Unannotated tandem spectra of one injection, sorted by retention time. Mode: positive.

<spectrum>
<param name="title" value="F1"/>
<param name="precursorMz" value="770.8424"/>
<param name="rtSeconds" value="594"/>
<mass_to_charge>158.966 200.952 216.923 226.951 227.993 228.949 257.032 265.962 294.940 298.971 362.866 362.924 362.993 363.928 388.863 411.889 413.256 430.913 472.903 498.904 608.876 634.887</mass_to_charge>
<height>8 13 7 100 9 8 8 7 20 6 6 49 6 13 6 8 6 43 6 10 9 7</height>
</spectrum>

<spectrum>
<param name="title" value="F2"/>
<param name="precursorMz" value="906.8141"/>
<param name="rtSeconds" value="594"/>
<mass_to_charge>100.968 158.967 165.087 209.948 226.950 265.962 294.934 352.901 362.926 407.286 430.909 434.490 459.250 498.840 498.903 562.490 566.892 634.880 635.868 641.841 677.819 770.887</mass_to_charge>
<height>12 13 13 13 68 15 13 12 62 14 100 15 13 15 60 13 30 17 19 17 15 18</height>
</spectrum>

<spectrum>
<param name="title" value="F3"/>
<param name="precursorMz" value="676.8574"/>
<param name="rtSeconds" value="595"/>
<mass_to_charge>90.982 158.963 171.104 177.117 200.949 226.949 276.943 306.889 336.928 345.134 361.128 362.923 379.907 395.207 401.939 404.912 405.913 406.920 463.898 472.902 522.016 566.900</mass_to_charge>
<height>20 14 13 14 64 47 13 15 100 15 15 25 28 14 18 51 14 16 14 40 14 17</height>
</spectrum>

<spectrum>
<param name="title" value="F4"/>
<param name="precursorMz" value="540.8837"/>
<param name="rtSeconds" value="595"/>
<mass_to_charge>129.986 130.993 135.007 158.961 158.979 173.078 197.972 200.952 201.948 226.952 267.106 268.957 270.977 273.101 277.148 279.093 283.227 285.187 379.909 389.228 506.367 538.856</mass_to_charge>
<height>11 12 11 13 10 10 10 100 9 17 10 11 13 9 9 9 9 11 10 11 11 11</height>
</spectrum>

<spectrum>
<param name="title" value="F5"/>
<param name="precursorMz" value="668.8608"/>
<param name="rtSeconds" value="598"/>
<mass_to_charge>158.966 226.951 235.134 270.972 294.942 362.920 363.932 381.286 386.093 394.302 394.890 395.111 396.897 397.234 405.339 422.080 430.913 462.871 464.913 498.906 599.380 667.325</mass_to_charge>
<height>27 100 16 16 27 25 28 18 18 13 13 14 21 14 15 16 61 14 19 20 16 26</height>
</spectrum>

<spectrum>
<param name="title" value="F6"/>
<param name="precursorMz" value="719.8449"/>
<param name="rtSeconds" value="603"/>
<mass_to_charge>158.962 174.947 200.955 226.951 242.933 264.934 265.961 294.943 310.923 312.042 333.949 337.940 362.929 378.910 379.915 380.906 393.298 400.913 430.913 472.878 488.871 540.889</mass_to_charge>
<height>29 16 23 100 30 14 14 14 17 13 17 19 43 33 31 15 21 14 24 19 14 16</height>
</spectrum>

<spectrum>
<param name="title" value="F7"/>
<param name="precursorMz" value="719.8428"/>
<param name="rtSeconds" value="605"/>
<mass_to_charge>200.955 226.950 228.959 242.924 243.937 277.171 294.935 308.907 309.992 311.922 325.038 336.921 337.929 359.255 362.928 378.896 404.925 429.951 530.884 531.875 620.401 674.455</mass_to_charge>
<height>10 100 11 11 24 10 10 18 12 10 11 12 10 22 22 22 15 12 10 11 12 10</height>
</spectrum>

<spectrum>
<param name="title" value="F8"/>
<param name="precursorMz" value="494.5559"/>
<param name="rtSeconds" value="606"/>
<mass_to_charge>132.991 148.938 150.986 158.963 203.028 216.923 221.919 222.023 223.098 226.950 230.927 242.281 258.908 262.243 263.950 320.818 323.060 357.151 358.139 375.152 492.548 494.563</mass_to_charge>
<height>8 10 8 12 8 9 5 9 8 13 6 7 5 8 11 9 7 10 6 8 24 100</height>
</spectrum>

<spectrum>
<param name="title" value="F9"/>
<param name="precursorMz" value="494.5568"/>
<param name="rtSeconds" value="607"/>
<mass_to_charge>121.106 134.995 153.012 158.962 176.974 203.064 216.917 226.951 232.086 242.850 243.840 270.317 291.877 293.139 313.069 393.294 427.323 431.715 464.476 474.324 475.330 491.352</mass_to_charge>
<height>51 48 51 44 49 60 41 100 42 48 56 84 54 41 45 54 46 45 43 41 43 41</height>
</spectrum>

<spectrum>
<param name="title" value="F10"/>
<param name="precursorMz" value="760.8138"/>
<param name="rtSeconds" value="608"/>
<mass_to_charge>158.963 165.087 200.953 226.950 243.937 279.156 284.908 285.937 315.221 336.927 362.923 376.314 380.961 417.927 420.877 421.900 474.879 489.885 494.555 499.004 531.870 540.893</mass_to_charge>
<height>26 14 26 100 16 14 15 15 15 15 15 16 15 19 31 26 13 18 18 14 16 15</height>
</spectrum>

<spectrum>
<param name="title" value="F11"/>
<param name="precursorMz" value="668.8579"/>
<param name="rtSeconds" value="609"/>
<mass_to_charge>149.053 158.964 193.006 197.128 226.951 227.957 252.882 294.939 336.921 362.924 381.283 394.887 403.052 404.928 430.910 464.863 490.850 498.904 531.898 536.438 566.885 634.895</mass_to_charge>
<height>16 26 15 15 100 15 13 24 13 22 15 18 13 12 48 16 13 29 13 17 33 15</height>
</spectrum>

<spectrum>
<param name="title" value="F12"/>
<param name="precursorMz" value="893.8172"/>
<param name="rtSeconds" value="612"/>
<mass_to_charge>98.992 200.946 226.950 265.959 283.151 294.934 336.311 362.925 385.191 430.915 453.888 466.912 472.891 523.919 553.385 624.896 625.852 689.909 760.825 823.503 828.830 838.862</mass_to_charge>
<height>18 18 100 29 23 33 18 49 23 29 20 19 17 18 18 20 29 17 24 18 20 19</height>
</spectrum>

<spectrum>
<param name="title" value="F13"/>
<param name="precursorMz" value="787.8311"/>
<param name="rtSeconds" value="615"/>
<mass_to_charge>174.955 226.953 267.963 286.921 298.913 309.990 310.927 311.934 312.934 327.037 336.929 339.109 362.929 380.895 431.912 437.887 446.898 447.900 448.912 488.855 566.889 598.876</mass_to_charge>
<height>10 100 14 12 12 12 15 13 13 11 13 12 20 10 11 13 11 18 10 10 12 10</height>
</spectrum>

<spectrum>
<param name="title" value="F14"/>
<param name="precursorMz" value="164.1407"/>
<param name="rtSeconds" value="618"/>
<mass_to_charge>91.057 93.056 94.059 95.062 103.054 106.066 107.074 120.080 121.086 122.096 132.077 133.072 134.096 135.104 136.107 137.109 146.097 148.056 148.112 148.141 149.121 164.140</mass_to_charge>
<height>8 7 6 7 8 16 8 24 12 6 7 7 43 100 22 7 8 7 15 7 39 22</height>
</spectrum>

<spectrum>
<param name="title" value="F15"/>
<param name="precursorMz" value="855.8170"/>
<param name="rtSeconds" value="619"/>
<mass_to_charge>150.974 174.945 186.091 226.950 234.135 242.919 243.956 308.901 362.928 378.914 379.927 430.916 443.921 447.891 488.872 498.904 514.886 567.903 584.912 585.374 594.922 679.681</mass_to_charge>
<height>17 15 18 100 17 21 16 16 20 32 16 41 16 21 24 15 34 15 20 20 14 14</height>
</spectrum>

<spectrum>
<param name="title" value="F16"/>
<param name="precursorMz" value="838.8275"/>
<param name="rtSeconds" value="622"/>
<mass_to_charge>158.961 216.926 226.950 227.959 294.933 362.927 364.928 388.848 422.855 423.887 430.914 431.918 432.911 472.895 485.946 494.596 495.570 498.893 546.817 566.836 566.891 634.876</mass_to_charge>
<height>24 10 85 14 24 92 12 11 13 11 100 26 11 10 10 10 11 32 10 14 11 13</height>
</spectrum>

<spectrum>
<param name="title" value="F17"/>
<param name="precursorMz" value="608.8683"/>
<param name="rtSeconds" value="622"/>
<mass_to_charge>158.966 200.952 201.965 226.950 236.130 243.935 265.960 266.956 268.943 275.124 301.906 336.926 362.935 386.892 404.916 405.930 406.965 430.903 432.920 447.897 472.899 514.875</mass_to_charge>
<height>13 100 12 42 12 13 29 11 21 14 12 72 21 13 52 13 13 21 14 15 22 12</height>
</spectrum>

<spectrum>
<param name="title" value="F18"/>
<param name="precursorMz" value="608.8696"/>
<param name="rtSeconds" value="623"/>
<mass_to_charge>135.003 158.967 200.953 201.957 220.082 226.949 254.943 265.930 265.961 268.935 283.288 298.916 336.923 337.001 362.934 378.948 389.138 401.934 404.921 446.923 546.412 577.394</mass_to_charge>
<height>15 28 100 12 11 25 13 10 12 11 13 12 45 10 12 13 11 13 12 15 12 11</height>
</spectrum>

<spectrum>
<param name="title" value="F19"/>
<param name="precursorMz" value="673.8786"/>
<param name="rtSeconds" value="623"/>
<mass_to_charge>80.889 129.988 158.962 162.051 200.953 216.929 226.952 243.937 265.961 294.928 309.075 332.958 336.924 362.917 362.969 378.913 404.924 404.932 539.350 588.546 616.566 671.404</mass_to_charge>
<height>14 12 31 18 78 13 100 14 39 13 12 14 44 14 11 13 23 28 16 12 12 13</height>
</spectrum>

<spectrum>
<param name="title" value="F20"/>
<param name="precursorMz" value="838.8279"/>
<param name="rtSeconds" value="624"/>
<mass_to_charge>158.974 200.952 226.950 227.953 294.939 362.927 363.929 364.050 426.821 430.914 432.026 432.930 486.916 488.872 498.897 566.891 567.891 583.839 628.912 634.891 683.864 838.839</mass_to_charge>
<height>7 8 80 7 21 60 9 7 7 100 7 11 8 7 39 22 7 7 7 12 7 8</height>
</spectrum>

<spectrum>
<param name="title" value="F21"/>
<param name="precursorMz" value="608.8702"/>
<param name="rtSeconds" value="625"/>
<mass_to_charge>129.989 158.961 179.067 200.953 201.954 202.991 225.100 226.952 265.963 266.978 268.954 271.030 273.174 275.019 304.259 309.278 310.932 336.926 437.362 446.944 490.836 606.509</mass_to_charge>
<height>10 12 9 100 15 11 12 37 17 12 10 10 10 10 8 11 21 22 10 8 8 8</height>
</spectrum>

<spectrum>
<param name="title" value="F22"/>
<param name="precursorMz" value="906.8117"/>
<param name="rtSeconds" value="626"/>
<mass_to_charge>158.959 226.838 226.950 227.955 279.097 294.944 362.926 430.916 431.909 443.900 456.844 462.378 495.561 498.901 499.902 547.926 566.893 634.877 692.871 702.887 770.842 843.468</mass_to_charge>
<height>26 17 67 15 12 16 77 100 21 12 14 13 13 58 18 13 52 14 15 26 14 13</height>
</spectrum>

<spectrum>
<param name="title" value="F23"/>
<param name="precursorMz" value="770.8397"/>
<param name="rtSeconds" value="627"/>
<mass_to_charge>139.145 158.963 208.894 216.923 221.967 226.951 227.951 294.936 295.955 362.923 363.927 364.940 381.295 430.919 431.913 498.906 498.955 566.892 602.450 634.914 701.793 767.669</mass_to_charge>
<height>5 10 6 6 5 100 5 34 7 48 10 6 6 31 5 10 7 6 8 6 5 6</height>
</spectrum>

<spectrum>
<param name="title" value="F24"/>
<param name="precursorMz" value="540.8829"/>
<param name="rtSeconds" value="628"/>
<mass_to_charge>129.988 135.002 158.965 175.949 197.975 200.953 201.955 226.950 239.962 243.939 251.113 265.962 266.982 271.161 294.944 301.174 310.918 322.867 336.920 455.301 470.323 539.294</mass_to_charge>
<height>22 9 22 10 11 100 24 44 18 15 9 10 8 10 11 8 9 16 12 9 12 8</height>
</spectrum>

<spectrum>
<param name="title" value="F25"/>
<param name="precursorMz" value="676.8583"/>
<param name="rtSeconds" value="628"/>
<mass_to_charge>158.961 174.942 176.932 197.975 200.950 226.950 228.947 239.968 265.959 266.970 270.976 281.081 336.927 337.936 362.928 381.162 404.916 460.932 566.888 582.882 641.455 674.677</mass_to_charge>
<height>19 10 10 12 100 44 9 9 34 12 20 12 42 9 28 9 17 9 12 18 12 11</height>
</spectrum>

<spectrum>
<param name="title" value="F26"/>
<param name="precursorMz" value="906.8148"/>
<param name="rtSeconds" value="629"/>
<mass_to_charge>158.966 226.950 294.941 295.935 354.881 362.925 363.932 404.927 430.912 431.919 433.893 475.334 498.892 499.897 566.895 567.885 570.822 626.851 634.872 647.847 667.829 831.097</mass_to_charge>
<height>35 81 17 11 12 60 10 11 100 19 12 10 48 11 35 10 10 11 15 10 12 10</height>
</spectrum>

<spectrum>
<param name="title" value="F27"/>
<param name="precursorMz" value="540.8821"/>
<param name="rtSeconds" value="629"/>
<mass_to_charge>129.987 134.021 135.000 158.962 192.218 200.953 215.989 216.913 221.970 222.973 226.951 265.962 270.969 285.180 307.956 336.953 441.332 443.278 449.240 476.285 537.341 539.302</mass_to_charge>
<height>46 11 14 33 12 100 11 11 15 10 89 35 11 14 13 11 11 14 11 11 11 11</height>
</spectrum>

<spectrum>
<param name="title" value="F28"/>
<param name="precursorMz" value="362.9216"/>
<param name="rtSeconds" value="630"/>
<mass_to_charge>91.059 148.111 149.126 158.963 160.963 177.147 179.149 181.145 226.952 229.013 230.058 232.055 247.052 361.154 361.253</mass_to_charge>
<height>22 19 18 100 13 19 15 22 41 13 26 15 10 14 15</height>
</spectrum>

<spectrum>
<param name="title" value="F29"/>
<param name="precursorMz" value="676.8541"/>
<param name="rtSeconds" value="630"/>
<mass_to_charge>132.984 200.953 226.952 265.961 270.976 309.131 336.926 378.912 379.910 404.913 430.909 430.915 437.873 438.177 469.918 472.902 473.835 490.889 515.910 540.891 622.902 674.344</mass_to_charge>
<height>18 52 53 41 33 16 100 17 16 56 23 16 15 15 19 44 15 18 19 19 16 19</height>
</spectrum>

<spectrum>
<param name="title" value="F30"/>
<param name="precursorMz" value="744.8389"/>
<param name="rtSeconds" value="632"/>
<mass_to_charge>226.951 265.961 270.971 336.928 337.253 362.924 401.942 404.914 430.911 431.922 447.912 469.917 472.903 473.903 515.898 537.930 540.892 562.169 566.894 581.893 608.870 718.863</mass_to_charge>
<height>61 34 19 66 19 21 54 54 35 23 19 51 100 39 24 30 58 19 24 28 61 22</height>
</spectrum>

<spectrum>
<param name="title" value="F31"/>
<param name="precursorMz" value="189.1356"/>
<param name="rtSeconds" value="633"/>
<mass_to_charge>132.057 134.097 135.104 136.104 146.096 147.106 148.116 149.120 159.088 160.104 174.121 175.130 189.138</mass_to_charge>
<height>9 64 11 10 12 13 23 100 11 15 21 13 19</height>
</spectrum>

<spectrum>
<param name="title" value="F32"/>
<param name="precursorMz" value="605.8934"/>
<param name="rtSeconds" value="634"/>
<mass_to_charge>95.091 129.987 158.964 197.970 200.950 218.917 226.951 227.945 235.134 260.018 264.922 265.959 267.972 268.939 336.930 367.193 368.105 393.244 460.411 494.578 603.364 603.574</mass_to_charge>
<height>22 30 21 12 100 15 38 12 14 14 15 26 14 13 37 13 13 13 12 13 13 13</height>
</spectrum>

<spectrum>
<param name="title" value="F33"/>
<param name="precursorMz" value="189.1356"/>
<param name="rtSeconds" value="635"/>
<mass_to_charge>107.099 108.080 115.056 124.962 134.097 135.101 144.078 145.088 148.116 149.119 150.125 151.199 160.111 160.800 162.120 173.117 174.043 187.119 189.140</mass_to_charge>
<height>12 13 10 12 100 9 9 14 12 43 26 4 10 4 9 9 6 9 7</height>
</spectrum>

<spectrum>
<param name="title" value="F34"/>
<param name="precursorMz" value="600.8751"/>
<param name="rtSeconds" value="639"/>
<mass_to_charge>158.968 197.970 200.955 226.950 242.924 243.936 249.155 259.918 260.946 274.890 294.939 326.892 329.257 340.036 362.925 396.902 399.197 430.915 466.215 480.957 498.890 569.849</mass_to_charge>
<height>13 13 12 100 17 15 18 14 16 13 23 13 13 13 42 13 16 48 17 13 15 14</height>
</spectrum>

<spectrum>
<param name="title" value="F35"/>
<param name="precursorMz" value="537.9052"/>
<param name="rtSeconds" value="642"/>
<mass_to_charge>108.950 128.955 129.987 132.984 158.962 200.951 206.159 226.948 244.848 250.249 262.247 265.961 266.147 271.125 280.268 319.329 331.235 352.317 366.913 415.208 535.326 535.474</mass_to_charge>
<height>14 21 65 15 29 100 17 20 15 15 14 32 16 20 16 14 15 18 19 15 14 15</height>
</spectrum>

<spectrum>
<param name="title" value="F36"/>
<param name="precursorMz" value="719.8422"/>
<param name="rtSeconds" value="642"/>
<mass_to_charge>106.953 158.966 168.062 200.948 226.952 242.924 243.938 258.905 286.906 294.943 336.930 352.895 377.202 379.912 394.890 440.948 462.351 489.893 492.164 595.878 654.484 717.528</mass_to_charge>
<height>15 14 14 16 100 21 63 13 13 16 14 15 24 13 17 13 15 13 14 14 14 15</height>
</spectrum>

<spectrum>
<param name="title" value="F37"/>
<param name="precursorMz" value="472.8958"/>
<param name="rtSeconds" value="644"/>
<mass_to_charge>125.017 129.055 132.985 135.001 158.962 174.939 174.956 197.979 198.999 200.951 201.957 205.089 225.127 238.149 243.943 266.963 269.093 326.895 411.352 470.301 470.387 471.328</mass_to_charge>
<height>23 32 25 45 70 29 25 26 23 100 24 27 32 24 35 29 24 23 32 30 23 42</height>
</spectrum>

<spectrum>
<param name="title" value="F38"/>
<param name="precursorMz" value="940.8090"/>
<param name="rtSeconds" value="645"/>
<mass_to_charge>176.974 216.926 226.951 244.929 265.963 362.924 404.910 409.163 430.915 432.911 464.910 465.189 514.902 529.862 532.891 567.907 598.832 634.854 702.883 709.824 907.799 926.767</mass_to_charge>
<height>17 18 100 16 22 45 18 21 51 16 15 20 18 20 23 20 16 21 19 17 19 16</height>
</spectrum>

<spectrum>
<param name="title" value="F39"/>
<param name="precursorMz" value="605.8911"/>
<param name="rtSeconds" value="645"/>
<mass_to_charge>129.985 132.986 158.963 171.026 197.977 200.952 203.101 216.928 226.948 230.923 243.940 265.961 268.963 333.946 336.925 337.150 337.927 362.928 430.910 464.854 603.407 603.545</mass_to_charge>
<height>39 16 38 22 22 100 19 24 46 22 19 70 17 16 53 19 16 19 23 15 21 15</height>
</spectrum>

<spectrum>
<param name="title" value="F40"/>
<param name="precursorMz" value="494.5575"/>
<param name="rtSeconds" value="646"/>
<mass_to_charge>158.965 178.915 191.103 207.129 226.949 242.279 252.876 274.141 289.146 303.034 307.230 311.262 322.174 378.204 439.273 441.219 464.347 491.281 492.128 492.349 492.543 494.564</mass_to_charge>
<height>12 7 8 7 9 17 8 9 8 5 8 5 9 6 4 7 6 6 6 5 8 100</height>
</spectrum>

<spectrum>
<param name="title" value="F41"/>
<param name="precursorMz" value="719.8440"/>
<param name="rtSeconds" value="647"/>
<mass_to_charge>129.983 158.965 226.954 242.922 243.942 265.966 294.940 307.147 311.936 313.045 336.929 363.932 393.294 401.944 430.919 447.912 459.898 469.926 495.578 502.884 538.814 699.507</mass_to_charge>
<height>17 61 100 27 38 21 39 19 20 18 43 19 23 19 21 17 17 21 21 22 18 19</height>
</spectrum>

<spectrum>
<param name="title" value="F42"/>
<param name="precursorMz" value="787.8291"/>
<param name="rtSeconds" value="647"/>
<mass_to_charge>166.055 200.960 226.950 228.953 243.941 245.107 265.099 265.955 306.896 310.939 355.916 362.917 378.917 430.913 447.908 448.902 511.917 566.880 634.884 666.827 673.860 734.812</mass_to_charge>
<height>14 14 100 14 16 16 17 17 14 17 14 17 20 17 29 16 15 15 18 14 16 14</height>
</spectrum>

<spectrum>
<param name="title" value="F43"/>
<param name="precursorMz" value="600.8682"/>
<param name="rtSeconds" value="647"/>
<mass_to_charge>158.962 200.974 226.952 227.942 228.950 265.964 283.133 294.936 295.941 326.900 333.942 336.929 362.926 397.223 404.895 430.910 461.893 464.965 498.902 566.895 571.845 598.714</mass_to_charge>
<height>27 12 100 13 13 18 15 52 13 18 12 12 69 14 13 63 13 13 12 15 17 18</height>
</spectrum>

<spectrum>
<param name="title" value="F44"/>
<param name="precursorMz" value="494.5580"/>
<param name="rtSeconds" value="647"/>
<mass_to_charge>125.060 135.000 158.964 226.948 249.155 270.316 348.183 353.244 354.903 357.141 376.205 388.298 408.350 427.318 459.736 472.574 488.761 492.305 492.340 492.433 492.543 494.564</mass_to_charge>
<height>8 7 12 12 4 5 3 6 4 6 4 5 6 5 7 4 4 5 4 5 7 100</height>
</spectrum>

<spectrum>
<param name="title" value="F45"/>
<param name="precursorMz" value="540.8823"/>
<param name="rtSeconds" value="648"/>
<mass_to_charge>129.984 133.980 135.003 158.967 174.960 177.088 200.952 216.975 226.948 243.927 246.911 265.961 299.318 320.223 368.995 369.236 379.912 405.260 414.121 450.307 517.818 520.430</mass_to_charge>
<height>26 20 44 48 17 17 100 18 36 19 26 26 25 17 18 22 22 27 23 20 21 18</height>
</spectrum>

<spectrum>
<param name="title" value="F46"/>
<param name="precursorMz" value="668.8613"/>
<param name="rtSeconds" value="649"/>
<mass_to_charge>158.967 226.950 228.965 265.963 294.927 362.058 362.925 364.949 368.108 430.914 441.967 446.914 458.324 461.897 465.199 466.949 488.879 498.901 505.855 566.878 605.882 637.833</mass_to_charge>
<height>37 100 16 15 16 17 51 16 17 69 21 25 20 16 18 16 17 41 16 22 17 16</height>
</spectrum>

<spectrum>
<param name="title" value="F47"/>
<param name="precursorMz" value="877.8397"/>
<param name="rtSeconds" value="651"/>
<mass_to_charge>158.963 197.975 200.941 200.977 226.951 265.962 294.933 336.937 362.932 404.913 430.914 470.923 473.193 473.932 537.921 540.875 540.891 582.867 593.359 606.966 625.118 676.869</mass_to_charge>
<height>34 17 19 19 100 19 17 50 16 33 33 19 17 16 15 33 17 19 20 16 17 17</height>
</spectrum>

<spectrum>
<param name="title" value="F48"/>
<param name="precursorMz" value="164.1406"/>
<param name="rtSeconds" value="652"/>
<mass_to_charge>91.053 94.065 95.021 106.062 107.071 117.071 118.060 119.075 120.079 121.086 122.091 131.072 134.097 135.103 136.107 137.109 138.051 146.103 148.111 149.119 149.147 150.124</mass_to_charge>
<height>8 8 8 16 15 8 11 10 52 19 18 6 77 100 36 10 7 10 22 37 9 8</height>
</spectrum>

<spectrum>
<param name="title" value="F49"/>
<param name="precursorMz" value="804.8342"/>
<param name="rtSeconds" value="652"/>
<mass_to_charge>90.977 158.967 159.967 174.061 226.950 294.936 362.921 394.870 401.937 430.915 447.905 469.909 498.894 559.901 597.886 598.835 634.879 641.843 702.850 770.853 802.546 802.636</mass_to_charge>
<height>18 23 19 16 100 20 30 19 15 33 17 16 27 15 23 17 15 15 31 32 16 16</height>
</spectrum>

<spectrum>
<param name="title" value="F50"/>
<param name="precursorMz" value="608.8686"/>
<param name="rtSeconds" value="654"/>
<mass_to_charge>92.979 129.994 158.962 200.950 226.949 242.928 243.967 265.958 268.937 310.946 333.291 336.843 336.921 362.922 401.255 404.924 409.984 430.909 447.912 513.877 575.252 606.424</mass_to_charge>
<height>15 16 29 100 57 14 13 25 14 16 13 13 13 16 13 13 16 14 13 14 13 16</height>
</spectrum>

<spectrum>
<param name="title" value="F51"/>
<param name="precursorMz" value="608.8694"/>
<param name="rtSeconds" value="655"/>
<mass_to_charge>158.965 200.819 200.949 226.952 243.943 249.164 265.961 267.972 268.953 294.939 336.925 362.926 401.930 404.913 408.125 430.908 448.888 449.210 472.900 498.888 583.886 606.395</mass_to_charge>
<height>18 9 40 31 10 9 16 8 11 10 100 15 10 29 8 11 10 10 16 9 10 15</height>
</spectrum>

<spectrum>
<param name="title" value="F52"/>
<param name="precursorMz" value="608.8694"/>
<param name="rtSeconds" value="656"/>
<mass_to_charge>150.129 200.951 201.005 201.960 226.952 251.116 252.870 265.955 267.181 270.977 321.146 334.958 336.001 336.929 362.924 401.931 404.912 441.935 472.906 515.883 515.919 606.389</mass_to_charge>
<height>16 49 16 12 40 12 13 44 14 14 13 12 14 100 39 25 22 17 18 12 14 14</height>
</spectrum>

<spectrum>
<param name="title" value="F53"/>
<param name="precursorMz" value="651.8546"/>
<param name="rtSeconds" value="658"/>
<mass_to_charge>158.963 159.968 164.074 175.957 211.095 214.763 226.951 242.924 243.945 244.958 265.963 268.964 294.942 311.927 336.928 362.912 362.936 363.938 380.946 391.293 430.925 469.919</mass_to_charge>
<height>12 10 12 11 10 11 100 19 20 17 19 15 9 18 20 10 16 10 11 10 12 11</height>
</spectrum>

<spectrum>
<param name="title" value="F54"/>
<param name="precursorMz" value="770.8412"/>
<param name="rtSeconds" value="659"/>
<mass_to_charge>158.963 226.951 227.954 228.959 242.925 255.939 294.940 352.879 362.926 363.929 396.308 421.902 430.914 431.150 431.922 462.892 498.898 545.004 566.878 598.871 702.844 704.111</mass_to_charge>
<height>10 100 13 4 4 5 13 5 62 6 4 4 29 3 7 3 10 4 4 4 4 4</height>
</spectrum>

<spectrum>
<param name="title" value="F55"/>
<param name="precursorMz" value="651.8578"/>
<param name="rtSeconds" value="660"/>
<mass_to_charge>158.845 158.963 174.955 197.974 200.960 218.918 226.950 227.954 230.994 239.953 242.929 243.947 244.052 311.927 329.257 333.939 362.928 416.203 420.901 426.768 540.868 540.905</mass_to_charge>
<height>22 30 16 29 32 19 100 25 15 16 25 17 16 15 14 19 39 14 15 15 16 16</height>
</spectrum>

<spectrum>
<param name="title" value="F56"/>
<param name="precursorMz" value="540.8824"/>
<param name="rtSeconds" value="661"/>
<mass_to_charge>129.985 135.002 158.967 178.915 182.898 188.036 200.951 226.953 230.065 231.138 249.145 265.965 268.940 270.979 290.976 309.172 319.077 336.927 339.144 382.881 521.829 539.247</mass_to_charge>
<height>30 14 16 15 13 17 100 23 18 20 14 12 15 17 11 12 16 15 12 15 12 12</height>
</spectrum>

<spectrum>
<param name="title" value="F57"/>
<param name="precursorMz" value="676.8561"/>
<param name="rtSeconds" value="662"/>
<mass_to_charge>200.948 226.952 227.957 265.963 270.980 294.942 335.044 336.924 338.932 401.930 403.950 404.919 447.918 453.149 470.923 498.923 515.878 540.906 566.894 583.900 608.909 615.433</mass_to_charge>
<height>51 80 19 21 30 17 17 100 15 19 16 66 17 15 23 19 15 16 23 16 16 15</height>
</spectrum>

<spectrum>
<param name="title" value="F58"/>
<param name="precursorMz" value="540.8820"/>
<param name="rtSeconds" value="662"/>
<mass_to_charge>129.985 135.004 158.965 197.975 198.953 200.950 201.948 226.952 242.946 243.936 265.963 268.933 270.987 286.054 291.893 295.156 297.105 301.225 404.911 427.153 507.419 510.328</mass_to_charge>
<height>12 21 9 10 11 100 10 14 10 12 11 13 9 9 20 15 11 10 10 11 12 12</height>
</spectrum>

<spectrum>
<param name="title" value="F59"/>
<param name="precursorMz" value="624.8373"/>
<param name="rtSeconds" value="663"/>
<mass_to_charge>158.963 200.953 201.988 216.919 218.918 226.950 266.179 270.996 286.899 294.945 295.933 336.911 338.939 340.355 352.895 354.901 362.926 375.965 405.924 409.203 417.892 556.346</mass_to_charge>
<height>52 21 15 36 16 100 13 16 19 18 14 14 13 13 16 14 16 18 19 13 13 18</height>
</spectrum>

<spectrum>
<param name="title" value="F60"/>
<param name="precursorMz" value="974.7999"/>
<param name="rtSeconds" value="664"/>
<mass_to_charge>158.963 226.952 296.999 310.914 362.925 385.160 401.942 411.155 430.914 431.923 446.882 469.957 498.900 566.889 568.885 608.901 634.879 635.854 635.892 812.813 838.846 881.840</mass_to_charge>
<height>41 61 12 20 45 12 13 15 100 12 12 14 35 46 16 12 42 13 15 12 19 11</height>
</spectrum>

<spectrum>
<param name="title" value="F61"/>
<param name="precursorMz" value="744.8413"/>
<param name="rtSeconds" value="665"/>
<mass_to_charge>129.990 158.961 226.948 242.924 265.961 294.938 333.954 336.928 336.990 362.922 401.939 404.916 430.912 438.953 469.920 472.903 473.914 537.903 540.894 541.888 598.875 608.875</mass_to_charge>
<height>12 20 15 17 9 9 10 23 12 18 17 33 16 12 14 100 14 12 14 18 11 11</height>
</spectrum>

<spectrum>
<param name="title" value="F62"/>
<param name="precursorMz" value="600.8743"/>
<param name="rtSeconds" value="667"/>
<mass_to_charge>158.962 180.952 226.953 242.927 259.950 266.959 294.932 362.927 391.918 396.877 397.223 403.351 420.884 430.914 432.911 437.880 464.901 466.229 468.168 498.896 566.880 573.679</mass_to_charge>
<height>78 17 100 13 18 14 26 36 18 14 15 15 15 66 16 14 14 14 15 22 17 18</height>
</spectrum>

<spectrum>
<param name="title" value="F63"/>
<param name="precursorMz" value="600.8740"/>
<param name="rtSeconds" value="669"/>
<mass_to_charge>158.964 200.947 218.912 226.951 227.967 291.184 294.939 341.245 362.926 363.931 392.210 430.919 431.922 432.920 455.390 464.863 465.219 473.428 499.903 505.843 566.894 598.588</mass_to_charge>
<height>42 13 9 100 11 12 40 12 58 10 9 39 19 9 11 9 11 12 11 10 23 11</height>
</spectrum>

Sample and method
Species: Acropora yongei
Acquired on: maXis
Preparation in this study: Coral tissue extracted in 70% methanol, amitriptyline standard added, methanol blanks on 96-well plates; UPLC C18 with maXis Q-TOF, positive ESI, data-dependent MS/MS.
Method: C18 UPLC, positive ESI, maXis Q-TOF
Extract: 70% methanol
Material: coral tissue extract
Project: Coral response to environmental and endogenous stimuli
